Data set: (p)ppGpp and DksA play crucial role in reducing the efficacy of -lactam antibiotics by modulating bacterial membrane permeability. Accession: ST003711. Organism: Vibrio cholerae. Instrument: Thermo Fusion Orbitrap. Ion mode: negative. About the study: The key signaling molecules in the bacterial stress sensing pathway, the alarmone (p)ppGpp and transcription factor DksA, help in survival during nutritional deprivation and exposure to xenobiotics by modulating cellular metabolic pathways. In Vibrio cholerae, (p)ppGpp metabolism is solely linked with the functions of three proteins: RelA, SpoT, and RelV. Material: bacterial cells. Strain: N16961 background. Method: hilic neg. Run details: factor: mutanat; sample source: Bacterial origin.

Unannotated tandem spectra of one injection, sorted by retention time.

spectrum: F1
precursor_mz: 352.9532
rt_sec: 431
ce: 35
Ion m/z	height %
59.0135	100.0
156.9904	35.0
116.9720	1.4

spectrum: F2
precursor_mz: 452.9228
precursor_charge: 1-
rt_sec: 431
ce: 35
Ion m/z	height %
59.0135	100.0
156.9904	97.2
158.9885	9.5
114.9799	2.7
118.9690	2.4
157.9942	2.0
430.4540	1.9
169.8467	1.9
66.9182	1.9
131.0455	1.8
349.6671	1.8
116.9715	1.8
378.0083	1.8
295.9749	1.7
174.8171	1.7
68.9526	1.6
226.7801	1.6

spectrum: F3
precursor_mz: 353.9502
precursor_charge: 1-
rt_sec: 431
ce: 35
Ion m/z	height %
59.0135	100.0
156.9903	25.4
60.0168	8.1
157.9936	4.8
114.9795	3.6
158.9884	2.8
118.9688	1.9
107.9520	1.4
151.0939	1.3
91.0316	1.2
239.2494	1.2
80.8689	1.0
166.0543	1.0

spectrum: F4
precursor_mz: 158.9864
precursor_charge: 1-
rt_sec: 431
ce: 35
Ion m/z	height %
59.0135	100.0
61.0177	5.1
60.0169	3.3

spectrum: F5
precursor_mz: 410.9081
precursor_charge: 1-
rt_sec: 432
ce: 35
Ion m/z	height %
246.9805	100.0
141.0165	76.1
59.0135	68.4
116.9721	23.2
328.9826	18.3
114.0814	13.1
275.9258	11.9
68.9661	11.7
215.8841	11.3
274.1527	10.5
68.9911	10.4
265.1196	9.8

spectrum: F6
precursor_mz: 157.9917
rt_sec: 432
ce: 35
Ion m/z	height %
59.0135	100.0
60.0168	19.6

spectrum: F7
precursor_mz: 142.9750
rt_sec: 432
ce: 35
Ion m/z	height %
59.0135	100.0
60.0168	20.2
61.0178	16.0
99.0060	3.7
60.9928	1.8

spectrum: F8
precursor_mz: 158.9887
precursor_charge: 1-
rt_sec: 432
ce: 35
Ion m/z	height %
59.0135	100.0
61.0178	5.3
60.0168	2.6

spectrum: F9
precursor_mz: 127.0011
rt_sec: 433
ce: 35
Ion m/z	height %
59.0135	100.0

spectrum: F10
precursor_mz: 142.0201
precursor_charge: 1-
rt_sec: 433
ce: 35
Ion m/z	height %
59.0135	100.0
60.0169	20.8

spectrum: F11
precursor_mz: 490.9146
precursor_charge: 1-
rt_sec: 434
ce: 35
Ion m/z	height %
141.0162	100.0
59.0134	78.7
291.1723	44.7
381.1823	43.4
357.9927	42.5
193.1409	42.3
128.1173	40.3
130.9885	38.3
215.9147	37.5

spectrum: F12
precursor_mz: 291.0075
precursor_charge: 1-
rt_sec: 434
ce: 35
Ion m/z	height %
59.0135	100.0
127.0009	72.1
141.0165	34.0

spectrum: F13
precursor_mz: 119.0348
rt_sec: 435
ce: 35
Ion m/z	height %
59.0135	100.0

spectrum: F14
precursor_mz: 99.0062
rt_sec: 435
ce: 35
Ion m/z	height %
59.0135	100.0
62.1344	1.5
67.4082	1.5
64.3783	1.4

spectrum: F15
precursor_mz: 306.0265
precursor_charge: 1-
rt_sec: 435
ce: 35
Ion m/z	height %
59.0135	100.0
141.0165	46.7
142.0198	25.7
60.0168	19.9
127.0008	1.3

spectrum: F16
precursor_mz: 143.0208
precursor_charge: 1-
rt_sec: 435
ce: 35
Ion m/z	height %
59.0135	100.0
61.0177	35.9
60.0168	20.7
99.0060	5.9
60.9928	2.3

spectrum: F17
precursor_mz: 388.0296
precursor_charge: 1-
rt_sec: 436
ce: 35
Ion m/z	height %
141.0165	100.0
59.0135	72.9
142.0199	32.6
60.0169	10.6
223.0197	3.0
143.0206	2.9
127.0009	2.8
224.0228	2.2

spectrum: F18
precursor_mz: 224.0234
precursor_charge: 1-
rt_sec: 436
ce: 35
Ion m/z	height %
59.0135	100.0
60.0169	31.7
142.0198	11.6
141.0165	10.4

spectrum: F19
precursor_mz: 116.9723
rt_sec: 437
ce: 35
Ion m/z	height %
59.0135	100.0
73.0289	14.5
95.2251	7.8
68.6262	7.2
104.2576	7.1
56.3310	7.1
57.0958	6.8
82.9395	6.7
78.7879	6.4
103.4530	6.3

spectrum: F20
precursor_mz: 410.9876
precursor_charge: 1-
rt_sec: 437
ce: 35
Ion m/z	height %
246.9808	100.0
141.0165	70.3
59.0135	45.8
328.9838	15.1
164.9775	4.6
182.9883	3.2
247.9844	1.7
142.0200	1.3

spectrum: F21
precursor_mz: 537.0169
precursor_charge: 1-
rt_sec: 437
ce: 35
Ion m/z	height %
141.0165	100.0
127.0009	74.6
59.0135	31.0
291.0070	19.2
209.0039	15.3
223.0196	12.9
305.0226	10.6
373.0104	2.5
142.0198	1.6
128.0044	1.1

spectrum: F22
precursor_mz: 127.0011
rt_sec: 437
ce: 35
Ion m/z	height %
59.0135	100.0

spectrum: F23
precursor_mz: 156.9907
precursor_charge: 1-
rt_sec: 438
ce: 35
Ion m/z	height %
59.0135	100.0

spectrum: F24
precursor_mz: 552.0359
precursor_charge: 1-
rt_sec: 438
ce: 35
Ion m/z	height %
141.0165	100.0
59.0135	28.1
142.0198	23.6
223.0196	14.0
305.0227	10.3
246.9808	8.4
306.0261	8.3
328.9838	7.2
224.0230	5.7
60.0169	3.3
410.9869	2.3
263.0119	1.5
387.0256	1.3
345.0150	1.3
127.0010	1.1
143.0206	1.0

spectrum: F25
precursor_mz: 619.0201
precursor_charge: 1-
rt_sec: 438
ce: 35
Ion m/z	height %
141.0165	100.0
127.0009	62.2
59.0135	25.8
291.0070	21.9
305.0226	17.9
223.0195	14.4
209.0040	12.3
373.0099	8.4
387.0258	3.4

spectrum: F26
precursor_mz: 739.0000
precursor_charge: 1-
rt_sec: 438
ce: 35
Ion m/z	height %
246.9808	100.0
328.9838	66.9
410.9868	66.7
141.0165	47.6
59.0135	15.3
492.9898	10.7
352.9449	5.2
434.9479	3.4
270.9420	3.3
164.9777	2.4
574.9926	2.2
182.9882	1.3
516.9513	1.3
411.9889	1.2

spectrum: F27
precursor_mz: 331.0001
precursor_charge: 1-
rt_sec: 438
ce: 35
Ion m/z	height %
127.0009	100.0
59.0135	70.8
141.0165	47.6
99.0058	4.6
166.9829	3.1
84.9903	2.9
325.8954	1.6
190.1360	1.5
267.9992	1.4
248.9857	1.4
236.9944	1.4
72.0176	1.3
118.0483	1.3
230.8838	1.2
105.9659	1.2

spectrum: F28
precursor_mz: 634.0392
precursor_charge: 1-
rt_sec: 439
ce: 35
Ion m/z	height %
141.0165	100.0
59.0135	26.2
142.0198	21.7
305.0226	18.3
223.0196	13.9
306.0260	10.9
246.9808	8.5
328.9837	6.2
224.0229	5.5
387.0256	5.2
388.0291	4.7
410.9867	3.9
60.0168	2.3
127.0009	1.4
143.0205	1.1

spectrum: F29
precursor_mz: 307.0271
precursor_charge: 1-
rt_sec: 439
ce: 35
Ion m/z	height %
59.0135	100.0
141.0165	45.2
143.0207	25.0
61.0178	22.5
60.0169	11.7
142.0199	10.8
127.0009	6.3
143.1074	2.0
99.0058	1.8

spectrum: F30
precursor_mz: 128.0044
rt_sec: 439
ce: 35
Ion m/z	height %
59.0135	100.0
60.0169	18.0

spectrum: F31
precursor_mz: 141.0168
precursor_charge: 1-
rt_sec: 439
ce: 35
Ion m/z	height %
59.0135	100.0

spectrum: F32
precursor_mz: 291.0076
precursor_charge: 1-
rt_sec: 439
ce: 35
Ion m/z	height %
59.0135	100.0
127.0009	73.2
141.0165	35.7

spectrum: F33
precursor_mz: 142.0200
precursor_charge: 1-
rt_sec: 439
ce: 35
Ion m/z	height %
59.0135	100.0
60.0168	20.1

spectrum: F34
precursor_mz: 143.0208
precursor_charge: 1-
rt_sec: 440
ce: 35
Ion m/z	height %
59.0135	100.0
61.0178	41.5
60.0168	23.2
99.0060	5.6
60.9928	2.1

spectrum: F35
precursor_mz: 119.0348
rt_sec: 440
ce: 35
Ion m/z	height %
59.0135	100.0

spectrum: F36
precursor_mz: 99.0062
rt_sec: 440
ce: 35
Ion m/z	height %
59.0135	100.0
50.9262	1.5
50.0496	1.4
57.9417	1.3

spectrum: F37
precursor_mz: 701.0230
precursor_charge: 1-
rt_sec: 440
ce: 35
Ion m/z	height %
141.0165	100.0
127.0008	52.5
291.0070	27.0
305.0226	24.4
59.0135	22.6
223.0196	17.8
373.0099	16.1
209.0039	12.7
387.0256	10.3
455.0124	2.5

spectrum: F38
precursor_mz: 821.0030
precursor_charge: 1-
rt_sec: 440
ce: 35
Ion m/z	height %
246.9809	100.0
328.9838	69.1
410.9868	63.9
141.0165	41.2
492.9898	19.0
59.0135	11.4
574.9927	10.0
352.9452	5.3
270.9421	2.9
434.9478	2.7
164.9777	1.6
223.0195	1.2
656.9966	1.0
329.9873	1.0
182.9883	1.0

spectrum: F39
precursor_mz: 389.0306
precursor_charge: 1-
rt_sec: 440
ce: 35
Ion m/z	height %
141.0165	100.0
59.0135	77.0
143.0206	27.1
142.0198	16.6
61.0178	9.1
60.0168	6.9
127.0009	6.0
223.0198	2.8
99.0059	2.1
181.0088	1.3
225.0241	1.2
143.1071	1.0

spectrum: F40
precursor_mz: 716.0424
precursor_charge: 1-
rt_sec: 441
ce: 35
Ion m/z	height %
141.0165	100.0
305.0227	25.2
59.0135	22.2
142.0199	18.5
223.0196	15.4
306.0261	13.2
387.0258	11.1
388.0291	8.1
224.0229	5.6
246.9808	4.1
328.9833	2.6
410.9868	2.4
60.0169	1.8
469.0298	1.5
470.0311	1.3

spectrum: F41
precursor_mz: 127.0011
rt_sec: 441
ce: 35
Ion m/z	height %
59.0135	100.0

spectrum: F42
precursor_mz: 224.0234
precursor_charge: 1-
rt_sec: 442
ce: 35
Ion m/z	height %
59.0135	100.0
60.0169	33.9
142.0198	12.2
141.0165	10.7

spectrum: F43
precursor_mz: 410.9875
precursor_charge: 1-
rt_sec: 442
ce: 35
Ion m/z	height %
246.9809	100.0
141.0165	66.1
59.0135	43.8
328.9839	13.2
164.9776	4.5
182.9883	2.6
247.9842	1.3

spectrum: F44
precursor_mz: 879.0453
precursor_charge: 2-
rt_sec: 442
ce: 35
Ion m/z	height %
141.0165	100.0
387.0257	39.4
305.0226	36.9
469.0287	23.8
223.0196	23.5
551.0316	11.4
59.0135	6.7
633.0345	2.5
386.9445	1.8
304.9399	1.6
142.0198	1.2

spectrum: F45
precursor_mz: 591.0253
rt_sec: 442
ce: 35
Ion m/z	height %
141.0165	100.0
59.0135	25.6
223.0197	14.2
305.0227	11.9
345.0152	11.3
246.9806	10.9
328.9839	8.8
263.0122	8.5
181.0092	2.2
387.0250	2.1
410.9868	1.9
127.0007	1.6
427.0186	1.6
99.0057	1.5
142.0199	1.3

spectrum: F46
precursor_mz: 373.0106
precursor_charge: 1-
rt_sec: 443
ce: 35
Ion m/z	height %
127.0009	100.0
141.0165	74.5
59.0135	63.5
209.0040	4.2
223.0197	1.6
128.0042	1.1
142.0198	1.0

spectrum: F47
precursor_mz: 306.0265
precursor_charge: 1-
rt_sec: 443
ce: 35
Ion m/z	height %
59.0135	100.0
141.0165	47.5
142.0199	26.5
60.0169	19.6
143.0206	1.1

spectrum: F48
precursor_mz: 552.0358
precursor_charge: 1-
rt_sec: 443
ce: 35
Ion m/z	height %
141.0165	100.0
59.0135	29.8
142.0198	23.1
223.0196	13.7
305.0226	10.9
306.0261	8.0
246.9809	7.5
224.0230	6.2
328.9838	5.4
60.0168	2.7
410.9866	2.0
143.0206	1.2
388.0293	1.1
345.0149	1.1
263.0120	1.1

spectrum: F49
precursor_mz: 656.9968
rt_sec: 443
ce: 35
Ion m/z	height %
246.9809	100.0
328.9839	65.9
141.0165	60.4
410.9868	47.7
59.0135	24.9
352.9450	9.6
270.9421	8.6
434.9481	6.1
164.9777	3.2
492.9899	2.4
188.9389	1.6
182.9882	1.5
247.9841	1.4
516.9514	1.4
598.9546	1.4
142.0198	1.2
411.9907	1.1
223.0196	1.0

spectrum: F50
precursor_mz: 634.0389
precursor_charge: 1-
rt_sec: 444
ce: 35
Ion m/z	height %
141.0165	100.0
59.0135	25.9
142.0199	22.4
305.0227	17.9
223.0197	14.7
306.0262	11.8
246.9809	6.5
224.0231	5.5
328.9839	5.0
387.0258	4.7
388.0291	4.4
410.9871	3.2
60.0169	2.6
143.0207	1.1

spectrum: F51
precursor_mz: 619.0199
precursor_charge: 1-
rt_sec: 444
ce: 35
Ion m/z	height %
141.0165	100.0
127.0008	61.4
59.0135	24.9
291.0070	24.0
305.0226	18.0
223.0196	13.5
209.0040	13.0
373.0100	8.6
387.0255	4.5
142.0198	1.2
